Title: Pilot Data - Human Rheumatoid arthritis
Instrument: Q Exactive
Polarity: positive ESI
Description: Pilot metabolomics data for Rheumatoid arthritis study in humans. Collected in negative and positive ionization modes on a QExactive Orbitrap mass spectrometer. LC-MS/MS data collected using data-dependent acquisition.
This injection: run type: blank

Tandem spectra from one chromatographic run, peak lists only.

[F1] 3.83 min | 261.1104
- [261.1101,1000]
- [149.0239,101]
- [237.9088,65]
- [147.8664,62]
- [119.9583,59]
- [213.8602,54]
- [105.1405,53]
- [212.8260,52]
- [247.8530,49]
- [60.9648,45]

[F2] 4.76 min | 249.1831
- [249.1828,1000]
- [202.9619,172]
- [184.9507,111]
- [84.9599,72]
- [144.8332,53]
- [93.9480,51]
- [203.0578,50]
- [90.9569,39]

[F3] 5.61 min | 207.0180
- [115.9642,1000]
- [133.9748,418]
- [184.0017,210]
- [165.9911,85]
- [116.9719,52]
- [156.9910,38]

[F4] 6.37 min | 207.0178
- [115.9642,1000]
- [133.9747,440]
- [184.0017,192]
- [165.9911,86]
- [156.9909,49]
- [116.9720,47]

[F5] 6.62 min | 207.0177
- [115.9642,1000]
- [133.9747,431]
- [184.0016,191]
- [165.9911,83]
- [156.9907,55]
- [116.9720,46]

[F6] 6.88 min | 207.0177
- [115.9642,1000]
- [133.9747,456]
- [184.0017,205]
- [165.9911,90]
- [156.9908,50]
- [116.9720,43]

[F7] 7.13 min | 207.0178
- [115.9642,1000]
- [133.9748,417]
- [184.0018,174]
- [165.9911,80]
- [156.9908,52]
- [116.9720,47]

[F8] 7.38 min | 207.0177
- [115.9642,1000]
- [133.9747,450]
- [184.0017,191]
- [165.9909,70]
- [156.9909,54]
- [116.9719,44]

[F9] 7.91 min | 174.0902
- [174.0904,1000]
- [133.0636,651]
- [92.0370,380]
- [147.0797,78]
- [159.0655,60]
- [78.0720,57]

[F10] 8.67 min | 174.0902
- [174.0903,1000]
- [133.0635,435]
- [92.0370,256]
- [106.0527,60]
- [111.0554,41]
- [147.0793,39]
- [132.0558,38]
- [123.9332,27]
- [65.0266,23]
- [53.9799,22]

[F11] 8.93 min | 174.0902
- [174.0901,1000]
- [133.0636,468]
- [92.0368,305]
- [111.0553,57]
- [106.0530,55]
- [72.8756,44]

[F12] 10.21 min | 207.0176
- [115.9641,1000]
- [133.9747,410]
- [184.0017,174]
- [165.9911,83]
- [116.9719,51]
- [156.9908,48]
